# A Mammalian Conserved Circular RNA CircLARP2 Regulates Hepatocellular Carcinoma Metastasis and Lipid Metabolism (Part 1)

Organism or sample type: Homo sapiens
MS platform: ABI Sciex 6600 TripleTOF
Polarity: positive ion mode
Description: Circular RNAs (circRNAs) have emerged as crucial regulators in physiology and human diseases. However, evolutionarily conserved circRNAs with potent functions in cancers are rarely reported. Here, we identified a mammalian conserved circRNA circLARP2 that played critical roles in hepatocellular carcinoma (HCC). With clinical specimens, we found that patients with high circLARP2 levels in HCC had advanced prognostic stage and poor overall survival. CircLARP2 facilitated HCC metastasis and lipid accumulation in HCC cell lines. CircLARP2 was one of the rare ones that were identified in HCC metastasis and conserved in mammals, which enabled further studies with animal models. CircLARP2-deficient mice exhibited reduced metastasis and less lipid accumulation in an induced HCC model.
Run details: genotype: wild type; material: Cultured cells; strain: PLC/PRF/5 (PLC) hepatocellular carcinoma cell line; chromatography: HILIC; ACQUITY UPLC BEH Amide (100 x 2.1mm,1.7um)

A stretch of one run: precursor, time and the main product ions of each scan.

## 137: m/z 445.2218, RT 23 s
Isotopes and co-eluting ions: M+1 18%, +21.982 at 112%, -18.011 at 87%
73.046 : 50.0 / 202.962 : 100.0 / 220.961 : 25.0 / 220.982 : 25.0 / 341.006 : 50.0.

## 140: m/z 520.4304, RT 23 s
46.066 : 100.0 / 307.100 : 22.7 / 351.320 : 22.7 / 363.154 : 56.5 / 363.173 : 73.5 / 419.221 : 45.4 / 419.244 : 56.7 / 473.435 : 34.1 / 475.287 : 34.1 / 475.302 : 34.1.

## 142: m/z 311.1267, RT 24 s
98.103 : 100.0 / 142.931 : 100.0.

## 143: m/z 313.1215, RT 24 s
57.068 : 50.0 / 85.103 : 50.0 / 91.055 : 100.0 / 144.929 : 50.0 / 144.939 : 50.0.

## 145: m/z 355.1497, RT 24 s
107.073 : 7.5 / 109.035 : 7.5 / 142.936 : 7.5 / 153.006 : 12.6 / 197.057 : 10.1 / 197.071 : 10.1 / 261.017 : 100.0 / 271.065 : 7.5 / 273.097 : 31.7 / 274.104 : 19.0.

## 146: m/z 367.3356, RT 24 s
41.041 : 100.0 / 69.070 : 100.0 / 117.066 : 100.0 / 123.117 : 100.0 / 133.099 : 100.0.

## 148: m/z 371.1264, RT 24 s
73.042 : 66.7 / 73.048 : 33.3 / 89.057 : 33.3 / 129.054 : 100.0 / 133.089 : 33.3 / 177.106 : 33.3 / 266.976 : 33.3 / 266.994 : 66.7 / 281.045 : 33.3.

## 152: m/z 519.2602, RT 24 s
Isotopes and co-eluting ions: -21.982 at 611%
281.045 : 10.7 / 497.261 : 10.7 / 519.265 : 100.0.

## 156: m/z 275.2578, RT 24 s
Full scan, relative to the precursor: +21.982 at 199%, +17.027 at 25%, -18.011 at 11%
45.034 : 100.0 / 71.083 : 50.0.

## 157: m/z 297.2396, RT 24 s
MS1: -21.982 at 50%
59.987 : 50.0 / 72.080 : 25.0 / 73.050 : 25.0 / 88.015 : 50.0 / 88.022 : 100.0 / 116.054 : 100.0 / 148.024 : 75.0 / 177.117 : 25.0 / 248.979 : 25.0 / 281.055 : 75.0.

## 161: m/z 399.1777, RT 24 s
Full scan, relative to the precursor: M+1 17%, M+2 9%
71.083 : 50.0 / 85.103 : 50.0 / 111.042 : 50.0 / 129.054 : 50.0 / 142.928 : 50.0 / 213.062 : 100.0 / 255.197 : 50.0.

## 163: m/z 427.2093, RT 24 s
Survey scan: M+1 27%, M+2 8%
142.938 : 16.1 / 386.173 : 16.1 / 427.206 : 100.0.

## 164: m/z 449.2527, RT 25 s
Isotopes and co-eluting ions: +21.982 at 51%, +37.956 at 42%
369.285 : 44.5 / 369.302 : 100.0.

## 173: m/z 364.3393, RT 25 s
45.030 : 33.3 / 46.068 : 33.3 / 57.069 : 33.3 / 71.089 : 100.0 / 72.088 : 33.3 / 85.101 : 33.3 / 86.099 : 33.3 / 89.059 : 100.0 / 251.052 : 100.0 / 252.053 : 66.7.

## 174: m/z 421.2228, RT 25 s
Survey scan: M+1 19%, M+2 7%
253.055 : 5.0 / 309.118 : 5.0 / 341.265 : 100.0 / 365.168 : 5.0.

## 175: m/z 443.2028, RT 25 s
142.931 : 100.0 / 341.255 : 100.0 / 341.278 : 100.0 / 363.234 : 100.0 / 385.166 : 100.0.

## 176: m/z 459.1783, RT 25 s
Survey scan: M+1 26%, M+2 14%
133.084 : 100.0 / 403.205 : 100.0.

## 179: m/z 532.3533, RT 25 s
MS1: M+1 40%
46.064 : 75.0 / 133.079 : 25.0 / 239.151 : 50.0 / 375.158 : 50.0 / 431.214 : 75.0 / 431.249 : 50.0 / 435.350 : 25.0 / 487.306 : 75.0 / 487.334 : 25.0 / 532.357 : 100.0.

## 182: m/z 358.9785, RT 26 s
88.014 : 25.0 / 116.052 : 100.0 / 211.952 : 75.0 / 239.967 : 25.0 / 341.029 : 25.0 / 358.978 : 25.0.

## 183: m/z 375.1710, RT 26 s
149.023 : 25.0 / 263.041 : 50.0 / 263.066 : 25.0 / 319.112 : 100.0.

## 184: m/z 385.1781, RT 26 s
95.089 : 50.0 / 129.053 : 25.0 / 385.174 : 100.0.

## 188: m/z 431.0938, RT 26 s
57.070 : 16.9 / 73.047 : 50.6 / 261.033 : 84.3 / 263.037 : 33.7 / 319.097 : 84.3 / 326.959 : 50.6 / 326.972 : 33.7 / 337.052 : 33.7 / 375.179 : 100.0 / 375.196 : 33.7.

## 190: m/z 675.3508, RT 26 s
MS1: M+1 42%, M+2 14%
83.046 : 2.6 / 163.109 : 5.2 / 163.118 : 2.6 / 205.128 : 2.6 / 513.228 : 2.6 / 513.253 : 2.6 / 513.275 : 3.9 / 673.234 : 2.6 / 673.289 : 2.6 / 675.354 : 100.0.

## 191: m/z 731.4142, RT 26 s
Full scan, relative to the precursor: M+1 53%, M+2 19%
149.052 : 1.8 / 163.112 : 5.4 / 163.119 : 1.8 / 205.109 : 1.8 / 231.086 : 1.8 / 569.293 : 3.6 / 569.306 : 1.8 / 675.336 : 3.6 / 675.372 : 7.1 / 731.421 : 100.0.

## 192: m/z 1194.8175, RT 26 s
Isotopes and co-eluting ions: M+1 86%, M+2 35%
731.398 : 1.6 / 841.400 : 1.2 / 841.445 : 1.6 / 897.433 : 1.2 / 897.466 : 2.1 / 953.526 : 1.6 / 953.587 : 2.5 / 1009.636 : 1.2 / 1191.068 : 1.2 / 1194.810 : 100.0.

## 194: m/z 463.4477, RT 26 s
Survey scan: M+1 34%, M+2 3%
341.021 : 1.0 / 342.026 : 2.0 / 407.360 : 1.0 / 407.383 : 3.2 / 407.403 : 1.5 / 463.450 : 100.0.

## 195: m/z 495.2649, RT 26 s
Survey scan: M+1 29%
327.081 : 30.2 / 383.133 : 70.9 / 439.206 : 100.0 / 463.459 : 18.5.

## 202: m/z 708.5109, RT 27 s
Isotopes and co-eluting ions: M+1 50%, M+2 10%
46.067 : 5.2 / 551.341 : 6.7 / 607.384 : 30.3 / 663.454 : 100.0 / 708.519 : 11.8.

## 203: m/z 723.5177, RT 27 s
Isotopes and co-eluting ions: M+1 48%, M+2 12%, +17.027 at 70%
91.054 : 6.6 / 133.104 : 100.0.

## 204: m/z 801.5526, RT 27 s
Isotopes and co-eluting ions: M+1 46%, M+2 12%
219.175 : 100.0.

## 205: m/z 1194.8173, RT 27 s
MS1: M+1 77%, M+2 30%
219.175 : 10.2 / 675.350 : 1.1 / 729.290 : 1.1 / 729.313 : 1.1 / 785.322 : 1.1 / 841.433 : 1.1 / 897.487 : 1.5 / 953.513 : 1.5 / 953.552 : 1.9 / 1194.829 : 100.0.

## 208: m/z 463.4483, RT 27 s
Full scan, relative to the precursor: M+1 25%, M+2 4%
203.146 : 0.9 / 219.179 : 0.8 / 342.018 : 0.7 / 407.389 : 1.6 / 463.447 : 100.0.

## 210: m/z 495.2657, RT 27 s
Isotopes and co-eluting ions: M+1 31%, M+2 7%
305.143 : 4.6 / 327.071 : 21.6 / 327.086 : 16.9 / 361.186 : 18.0 / 361.205 : 28.4 / 383.142 : 55.0 / 417.247 : 6.9 / 417.258 : 4.6 / 417.281 : 4.6 / 439.206 : 100.0.

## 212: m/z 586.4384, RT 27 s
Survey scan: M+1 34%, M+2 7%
474.310 : 63.5 / 530.378 : 100.0 / 586.439 : 53.8.

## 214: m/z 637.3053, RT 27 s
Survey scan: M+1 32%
495.271 : 4.1 / 525.180 : 10.8 / 551.328 : 6.2 / 581.244 : 100.0 / 637.302 : 67.8.

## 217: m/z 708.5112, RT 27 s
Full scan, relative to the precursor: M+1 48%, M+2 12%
46.065 : 4.5 / 551.305 : 10.1 / 607.384 : 36.9 / 663.454 : 100.0 / 708.516 : 14.0.

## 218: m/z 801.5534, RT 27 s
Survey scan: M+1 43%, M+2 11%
219.172 : 100.0.

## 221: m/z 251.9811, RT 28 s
59.988 : 10.4 / 72.081 : 11.0 / 88.022 : 43.1 / 116.052 : 100.0 / 133.998 : 14.4 / 148.024 : 52.5 / 162.012 : 8.2 / 177.975 : 42.7 / 203.138 : 8.3 / 210.955 : 37.8.

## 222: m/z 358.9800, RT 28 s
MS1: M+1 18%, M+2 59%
59.990 : 4.8 / 88.022 : 23.0 / 116.052 : 100.0 / 211.960 : 7.8 / 358.978 : 5.0.

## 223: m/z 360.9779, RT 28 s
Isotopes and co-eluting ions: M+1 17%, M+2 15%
59.990 : 5.2 / 88.019 : 24.4 / 116.052 : 100.0 / 118.048 : 5.1 / 213.961 : 6.9 / 360.975 : 5.9.

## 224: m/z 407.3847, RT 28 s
57.071 : 2.6 / 69.074 : 1.5 / 71.089 : 1.5 / 88.023 : 2.9 / 89.063 : 2.6 / 116.051 : 6.9 / 149.026 : 20.1 / 241.962 : 1.5 / 351.314 : 10.9 / 407.383 : 100.0.

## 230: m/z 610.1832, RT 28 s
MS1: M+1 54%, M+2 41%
147.065 : 5.4 / 221.086 : 25.8 / 266.994 : 8.7 / 281.050 : 20.5 / 355.067 : 100.0 / 400.984 : 5.7 / 415.020 : 7.9 / 497.265 : 8.4 / 498.268 : 8.2 / 554.322 : 10.5.

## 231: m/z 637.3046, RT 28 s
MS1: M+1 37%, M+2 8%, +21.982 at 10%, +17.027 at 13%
525.171 : 9.5 / 581.244 : 100.0 / 637.302 : 78.0.

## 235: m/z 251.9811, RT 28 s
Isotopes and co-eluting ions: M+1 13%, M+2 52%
59.989 : 10.2 / 72.082 : 6.3 / 88.022 : 46.4 / 116.054 : 100.0 / 134.000 : 13.4 / 148.023 : 50.9 / 162.012 : 7.0 / 177.973 : 37.2 / 209.952 : 8.0 / 210.955 : 29.4.

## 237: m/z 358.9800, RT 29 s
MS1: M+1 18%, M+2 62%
59.990 : 4.7 / 88.021 : 24.9 / 116.052 : 100.0 / 211.962 : 7.6 / 358.981 : 5.3.

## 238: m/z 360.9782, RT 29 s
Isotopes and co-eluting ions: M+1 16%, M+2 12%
59.989 : 6.6 / 88.021 : 25.4 / 116.052 : 100.0 / 118.048 : 4.2 / 213.961 : 6.7 / 360.978 : 6.9.

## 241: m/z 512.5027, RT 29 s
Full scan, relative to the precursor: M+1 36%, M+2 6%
228.233 : 1.5 / 256.267 : 21.2 / 274.269 : 1.0 / 283.262 : 12.5 / 311.301 : 1.2 / 512.508 : 100.0.

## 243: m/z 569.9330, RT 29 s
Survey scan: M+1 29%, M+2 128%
116.054 : 7.8 / 211.962 : 4.6 / 358.975 : 100.0.

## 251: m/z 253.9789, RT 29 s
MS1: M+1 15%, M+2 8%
59.990 : 14.8 / 88.022 : 40.9 / 116.054 : 100.0 / 118.048 : 7.5 / 136.002 : 17.5 / 148.024 : 46.5 / 150.019 : 12.2 / 179.971 : 39.7 / 211.944 : 9.5 / 212.951 : 32.2.

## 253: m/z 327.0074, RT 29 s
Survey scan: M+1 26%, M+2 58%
59.992 : 25.6 / 88.019 : 100.0 / 98.983 : 20.7 / 116.057 : 94.4 / 210.955 : 10.8.

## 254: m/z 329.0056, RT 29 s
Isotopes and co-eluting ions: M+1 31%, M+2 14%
59.992 : 22.0 / 88.022 : 67.2 / 90.016 : 11.5 / 98.983 : 36.1 / 98.991 : 23.5 / 116.052 : 100.0 / 118.053 : 8.3 / 212.951 : 7.2.

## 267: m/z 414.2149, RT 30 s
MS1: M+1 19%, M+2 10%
85.103 : 1.1 / 121.072 : 1.1 / 157.120 : 1.1 / 165.085 : 1.6 / 185.155 : 2.7 / 256.260 : 3.5 / 284.287 : 1.1 / 398.234 : 15.7 / 398.265 : 6.3 / 414.210 : 100.0.

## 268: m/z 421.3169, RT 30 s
376.261 : 100.0.

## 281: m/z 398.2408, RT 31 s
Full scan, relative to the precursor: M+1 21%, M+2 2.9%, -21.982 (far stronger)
149.026 : 1.0 / 376.250 : 3.0 / 398.246 : 100.0.

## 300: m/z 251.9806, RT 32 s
59.991 : 10.4 / 72.082 : 8.7 / 88.021 : 45.0 / 116.052 : 100.0 / 134.000 : 13.7 / 148.026 : 59.4 / 162.009 : 6.8 / 177.975 : 44.1 / 209.943 : 8.4 / 210.954 : 32.0.

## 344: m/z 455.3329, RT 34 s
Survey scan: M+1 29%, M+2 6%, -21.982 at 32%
45.030 : 2.1 / 57.035 : 2.1 / 71.083 : 2.1 / 80.053 : 2.1 / 89.061 : 6.3 / 89.071 : 2.1 / 95.082 : 2.1 / 97.096 : 2.1 / 228.205 : 4.2 / 455.328 : 100.0.

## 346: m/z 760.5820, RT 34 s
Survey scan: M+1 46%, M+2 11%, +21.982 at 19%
184.072 : 74.9 / 760.582 : 100.0.

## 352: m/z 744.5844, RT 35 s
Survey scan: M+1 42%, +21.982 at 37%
184.074 : 100.0 / 603.536 : 7.2 / 732.547 : 9.0 / 744.588 : 93.0.

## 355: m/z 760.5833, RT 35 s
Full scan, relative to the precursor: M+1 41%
184.072 : 93.3 / 760.589 : 100.0.

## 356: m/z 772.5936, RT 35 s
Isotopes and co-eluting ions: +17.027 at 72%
184.074 : 87.8 / 760.582 : 52.7 / 772.592 : 100.0.

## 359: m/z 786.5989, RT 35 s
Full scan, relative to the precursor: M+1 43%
184.072 : 69.3 / 786.599 : 100.0.

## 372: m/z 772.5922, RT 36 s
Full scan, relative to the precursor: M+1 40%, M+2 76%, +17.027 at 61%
184.072 : 76.6 / 758.568 : 10.7 / 772.584 : 100.0.

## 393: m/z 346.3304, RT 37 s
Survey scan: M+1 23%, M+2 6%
70.067 : 7.5 / 88.072 : 14.6 / 102.091 : 7.5 / 284.296 : 100.0 / 298.312 : 6.5 / 328.320 : 11.0 / 330.335 : 31.1.

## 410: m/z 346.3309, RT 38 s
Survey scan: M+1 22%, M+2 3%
88.075 : 14.4 / 102.090 : 13.6 / 284.296 : 100.0 / 298.314 : 8.4 / 328.325 : 8.5.

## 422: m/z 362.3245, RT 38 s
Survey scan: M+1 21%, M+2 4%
70.066 : 6.3 / 132.104 : 4.1 / 146.117 : 5.1 / 256.269 : 32.4 / 300.285 : 76.4 / 344.322 : 3.7 / 362.319 : 100.0.

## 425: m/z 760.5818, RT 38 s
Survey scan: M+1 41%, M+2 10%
184.072 : 59.8 / 760.585 : 100.0.

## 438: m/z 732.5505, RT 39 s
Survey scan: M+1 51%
184.074 : 100.0 / 732.558 : 87.5.

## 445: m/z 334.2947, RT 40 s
70.063 : 20.6 / 74.062 : 8.2 / 132.105 : 8.2 / 146.119 : 8.2 / 228.226 : 20.6 / 242.238 : 20.6 / 272.248 : 100.0 / 286.266 : 8.2 / 286.295 : 8.2 / 334.297 : 89.9.

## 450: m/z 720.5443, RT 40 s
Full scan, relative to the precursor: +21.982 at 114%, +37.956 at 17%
184.068 : 100.0 / 185.078 : 14.6 / 186.079 : 9.7 / 578.503 : 9.7 / 579.534 : 14.6 / 579.548 : 4.8 / 689.546 : 4.8.

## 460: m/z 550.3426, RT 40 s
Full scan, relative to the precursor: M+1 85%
86.096 : 7.0 / 184.080 : 100.0 / 312.336 : 7.0 / 330.329 : 96.7.

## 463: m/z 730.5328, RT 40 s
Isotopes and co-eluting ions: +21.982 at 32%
86.096 : 5.6 / 184.076 : 100.0 / 185.069 : 5.6 / 185.078 : 8.4 / 185.090 : 5.6 / 589.499 : 5.6 / 589.519 : 8.4.

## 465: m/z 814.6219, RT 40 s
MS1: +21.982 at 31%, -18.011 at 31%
86.097 : 8.5 / 125.000 : 4.3 / 184.076 : 81.1 / 185.071 : 8.5 / 673.500 : 4.3 / 755.459 : 8.5 / 755.501 : 4.3 / 814.633 : 100.0.

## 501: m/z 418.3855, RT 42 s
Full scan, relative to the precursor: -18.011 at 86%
57.064 : 11.6 / 83.087 : 11.6 / 109.105 : 11.6 / 133.084 : 11.6 / 219.181 : 23.3 / 312.311 : 23.3 / 312.331 : 23.3 / 344.323 : 23.3 / 356.363 : 23.3 / 418.385 : 100.0.

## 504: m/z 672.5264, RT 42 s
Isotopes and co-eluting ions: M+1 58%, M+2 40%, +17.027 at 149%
89.060 : 31.8 / 131.069 : 10.6 / 133.084 : 53.0 / 175.094 : 10.6 / 177.108 : 100.0 / 221.133 : 10.6 / 265.159 : 10.6 / 309.188 : 10.6 / 459.288 : 70.7 / 672.520 : 67.4.

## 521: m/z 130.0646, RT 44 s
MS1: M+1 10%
51.024 : 5.2 / 77.037 : 100.0 / 102.046 : 6.9 / 103.050 : 47.5 / 128.044 : 11.2 / 130.067 : 71.9.

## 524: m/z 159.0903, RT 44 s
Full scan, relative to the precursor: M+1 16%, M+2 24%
67.052 : 33.3 / 91.054 : 33.3 / 103.052 : 33.3 / 104.057 : 33.3 / 114.061 : 66.7 / 115.052 : 66.7 / 116.052 : 33.3 / 117.046 : 33.3 / 117.057 : 66.7 / 130.060 : 100.0.

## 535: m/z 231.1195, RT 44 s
69.067 : 50.0 / 71.044 : 50.0 / 81.068 : 50.0 / 83.059 : 50.0 / 91.050 : 50.0 / 93.072 : 50.0 / 95.085 : 50.0 / 97.041 : 100.0 / 125.033 : 100.0 / 149.069 : 100.0.

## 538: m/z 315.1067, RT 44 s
71.082 : 25.0 / 84.090 : 50.0 / 85.099 : 25.0 / 86.097 : 25.0 / 89.061 : 25.0 / 159.092 : 50.0 / 184.087 : 50.0 / 216.107 : 50.0 / 240.080 : 100.0 / 272.095 : 50.0.

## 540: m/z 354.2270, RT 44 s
55.057 : 8.5 / 57.073 : 8.5 / 59.047 : 4.2 / 88.071 : 8.5 / 102.097 : 8.5 / 256.258 : 8.5 / 274.269 : 48.5 / 312.313 : 16.9 / 330.330 : 100.0 / 336.317 : 8.5.

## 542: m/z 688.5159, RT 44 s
89.060 : 13.8 / 133.079 : 65.5 / 177.116 : 22.9 / 184.074 : 9.2 / 221.139 : 13.8 / 265.154 : 13.8 / 503.309 : 100.0 / 671.467 : 13.8 / 671.496 : 22.9 / 688.517 : 67.7.

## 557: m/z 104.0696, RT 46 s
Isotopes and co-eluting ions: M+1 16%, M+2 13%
44.052 : 100.0.

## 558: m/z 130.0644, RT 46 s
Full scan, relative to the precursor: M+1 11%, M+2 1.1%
51.024 : 5.0 / 77.038 : 100.0 / 103.052 : 58.0 / 128.046 : 8.4 / 128.064 : 5.0.

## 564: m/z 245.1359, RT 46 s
58.073 : 50.0 / 70.064 : 50.0 / 79.055 : 100.0 / 81.071 : 100.0 / 83.085 : 100.0 / 130.067 : 100.0 / 131.058 : 100.0 / 132.039 : 100.0 / 133.102 : 100.0 / 157.077 : 100.0.

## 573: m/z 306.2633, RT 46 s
244.217 : 66.7 / 244.237 : 100.0 / 304.300 : 33.3 / 306.259 : 66.7.

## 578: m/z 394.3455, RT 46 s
89.056 : 18.6 / 133.084 : 18.6 / 195.122 : 37.2 / 377.279 : 100.0 / 394.347 : 97.8.

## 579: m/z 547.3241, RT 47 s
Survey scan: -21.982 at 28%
89.058 : 100.0 / 133.080 : 100.0 / 177.112 : 50.0 / 305.137 : 50.0.

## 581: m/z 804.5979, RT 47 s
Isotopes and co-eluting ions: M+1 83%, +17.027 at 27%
89.058 : 33.3 / 133.086 : 33.3 / 177.116 : 66.7 / 184.069 : 66.7 / 219.175 : 33.3 / 220.177 : 33.3 / 591.317 : 100.0 / 591.334 : 100.0 / 591.354 : 100.0 / 591.375 : 66.7.

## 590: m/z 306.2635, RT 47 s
70.067 : 25.0 / 81.074 : 25.0 / 84.078 : 25.0 / 88.079 : 50.0 / 88.086 : 25.0 / 95.083 : 25.0 / 102.088 : 25.0 / 146.118 : 25.0 / 244.209 : 50.0 / 244.224 : 100.0.

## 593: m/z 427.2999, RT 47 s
45.031 : 16.5 / 89.064 : 33.1 / 133.081 : 33.1 / 178.997 : 16.5 / 355.335 : 16.5 / 427.297 : 100.0.

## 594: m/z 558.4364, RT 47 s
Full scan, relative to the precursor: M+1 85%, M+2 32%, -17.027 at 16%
256.265 : 100.0 / 417.305 : 50.0.

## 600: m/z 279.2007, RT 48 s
57.068 : 7.4 / 149.023 : 100.0 / 201.035 : 4.9 / 201.049 : 7.6.

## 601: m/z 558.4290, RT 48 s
89.055 : 5.6 / 191.120 : 5.6 / 256.267 : 11.2 / 274.281 : 5.6 / 302.298 : 5.6 / 337.277 : 5.6 / 417.294 : 5.6 / 558.429 : 100.0.

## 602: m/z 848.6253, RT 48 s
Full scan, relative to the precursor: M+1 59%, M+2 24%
89.062 : 12.6 / 133.084 : 6.3 / 177.105 : 6.3 / 184.074 : 12.6 / 353.208 : 6.3 / 415.255 : 6.3 / 635.375 : 18.9 / 665.459 : 6.3 / 831.562 : 6.3 / 848.632 : 100.0.

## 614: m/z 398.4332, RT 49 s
88.071 : 6.3 / 89.060 : 6.3 / 149.023 : 12.6 / 230.239 : 6.3 / 296.189 : 6.3 / 398.431 : 100.0.

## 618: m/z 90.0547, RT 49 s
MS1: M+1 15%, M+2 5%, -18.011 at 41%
42.034 : 33.3 / 44.047 : 66.7 / 45.030 : 33.3 / 45.035 : 66.7 / 46.991 : 33.3 / 56.012 : 33.3 / 63.997 : 66.7 / 73.041 : 33.3 / 73.048 : 100.0.

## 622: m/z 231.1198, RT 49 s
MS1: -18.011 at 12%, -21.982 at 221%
55.056 : 33.3 / 57.032 : 33.3 / 69.042 : 33.3 / 72.043 : 33.3 / 72.076 : 33.3 / 82.065 : 33.3 / 97.034 : 33.3 / 125.033 : 100.0 / 149.066 : 66.7 / 231.116 : 66.7.

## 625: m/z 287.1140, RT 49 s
45.032 : 50.0 / 157.080 : 100.0 / 212.075 : 25.0 / 231.247 : 25.0 / 257.100 : 25.0.

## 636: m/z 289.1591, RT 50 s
58.071 : 50.0 / 69.071 : 50.0 / 71.082 : 50.0 / 88.079 : 50.0 / 89.071 : 50.0 / 89.079 : 50.0 / 106.084 : 100.0 / 107.082 : 50.0 / 271.278 : 50.0 / 289.163 : 100.0.

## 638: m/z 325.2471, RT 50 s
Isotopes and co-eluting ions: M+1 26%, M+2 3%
81.066 : 58.2 / 121.094 : 58.2 / 133.096 : 58.2 / 135.117 : 72.7 / 147.118 : 58.2 / 171.118 : 58.2 / 175.107 : 58.2 / 255.166 : 58.2 / 255.188 : 58.2 / 273.184 : 100.0.

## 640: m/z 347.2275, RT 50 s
74.053 : 8.2 / 79.055 : 8.2 / 212.114 : 16.3 / 244.132 : 16.3 / 244.145 : 16.3 / 284.292 : 24.5 / 285.290 : 100.0 / 299.317 : 16.3 / 329.329 : 16.3 / 347.228 : 55.2.

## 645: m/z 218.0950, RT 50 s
55.057 : 14.7 / 70.064 : 14.7 / 100.048 : 14.7 / 111.042 : 14.7 / 118.070 : 29.5 / 130.059 : 14.7 / 132.046 : 14.7 / 145.075 : 100.0 / 145.082 : 44.2 / 147.050 : 44.2.

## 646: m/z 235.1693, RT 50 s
43.015 : 50.0 / 57.070 : 100.0 / 81.065 : 50.0 / 83.049 : 50.0 / 101.059 : 50.0 / 119.055 : 50.0 / 125.005 : 50.0 / 132.050 : 50.0 / 133.104 : 50.0 / 156.067 : 50.0.

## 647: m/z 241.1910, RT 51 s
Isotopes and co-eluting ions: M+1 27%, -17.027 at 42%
55.057 : 66.7 / 67.051 : 66.7 / 79.057 : 66.7 / 81.063 : 66.7 / 83.087 : 100.0 / 91.060 : 100.0 / 109.070 : 100.0 / 123.085 : 100.0 / 133.101 : 100.0 / 152.064 : 100.0.

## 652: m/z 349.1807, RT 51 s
45.033 : 100.0 / 57.068 : 100.0.

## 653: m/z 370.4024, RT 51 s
59.047 : 100.0 / 87.040 : 100.0 / 95.087 : 100.0 / 96.045 : 100.0 / 135.120 : 100.0 / 287.064 : 100.0.

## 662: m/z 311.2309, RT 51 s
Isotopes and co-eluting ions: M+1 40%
57.073 : 66.7 / 59.049 : 66.7 / 69.068 : 66.7 / 79.053 : 66.7 / 79.058 : 66.7 / 81.066 : 66.7 / 89.063 : 66.7 / 95.085 : 100.0 / 121.102 : 100.0 / 133.101 : 100.0.

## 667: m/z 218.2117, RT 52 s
70.068 : 22.6 / 88.072 : 22.6 / 91.054 : 11.3 / 106.082 : 11.3 / 118.061 : 22.6 / 122.061 : 11.3 / 145.076 : 100.0 / 147.050 : 22.6 / 147.057 : 22.6 / 218.211 : 22.6.

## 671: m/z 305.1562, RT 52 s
92.053 : 15.6 / 202.140 : 15.6 / 213.234 : 15.6 / 287.278 : 15.6 / 287.299 : 15.6 / 305.161 : 100.0.

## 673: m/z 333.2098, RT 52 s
98.982 : 100.0 / 149.050 : 100.0 / 193.107 : 100.0 / 333.212 : 100.0.

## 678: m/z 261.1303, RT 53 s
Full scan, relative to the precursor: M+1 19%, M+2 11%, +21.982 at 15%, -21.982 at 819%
55.053 : 26.2 / 70.063 : 100.0 / 72.076 : 26.2 / 86.096 : 50.0 / 90.051 : 26.2 / 93.065 : 26.2 / 104.048 : 26.2 / 141.069 : 50.0 / 146.058 : 76.2 / 148.035 : 50.0.

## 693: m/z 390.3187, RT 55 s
87.040 : 8.0 / 88.074 : 8.0 / 89.062 : 8.0 / 146.124 : 11.4 / 256.265 : 23.6 / 274.267 : 39.5 / 284.299 : 34.1 / 292.299 : 15.9 / 316.277 : 32.7 / 328.323 : 100.0.

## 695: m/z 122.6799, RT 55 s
53.041 : 12.2 / 78.037 : 33.1 / 80.052 : 100.0.

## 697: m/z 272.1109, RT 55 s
57.067 : 20.0 / 58.068 : 20.0 / 67.050 : 20.0 / 71.083 : 20.0 / 86.057 : 40.0 / 100.081 : 40.0 / 212.243 : 40.0 / 230.137 : 40.0 / 254.242 : 100.0 / 254.260 : 80.0.

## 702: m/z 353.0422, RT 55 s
57.069 : 50.0 / 81.066 : 50.0 / 86.096 : 50.0 / 89.058 : 50.0 / 111.080 : 50.0 / 116.052 : 50.0 / 120.079 : 50.0 / 123.055 : 50.0 / 271.067 : 100.0 / 301.217 : 100.0.

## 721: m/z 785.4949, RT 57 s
123.055 : 25.9 / 184.074 : 100.0 / 185.075 : 20.7 / 185.082 : 5.2 / 219.166 : 5.2 / 219.185 : 5.2 / 607.392 : 15.5 / 663.430 : 59.3 / 663.459 : 31.3 / 663.495 : 15.5.

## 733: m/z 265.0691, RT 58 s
45.031 : 50.0 / 57.070 : 25.0 / 72.039 : 50.0 / 72.083 : 50.0 / 81.044 : 50.0 / 88.022 : 25.0 / 89.061 : 25.0 / 100.068 : 50.0 / 100.079 : 100.0 / 149.085 : 50.0.

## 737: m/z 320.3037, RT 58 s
45.031 : 20.0 / 88.078 : 20.0 / 89.077 : 20.0 / 102.051 : 20.0 / 102.084 : 40.0 / 102.097 : 40.0 / 104.090 : 20.0 / 147.118 : 20.0 / 256.256 : 40.0 / 258.273 : 100.0.

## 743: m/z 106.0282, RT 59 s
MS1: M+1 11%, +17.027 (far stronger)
51.025 : 50.0 / 77.041 : 100.0 / 78.039 : 100.0.
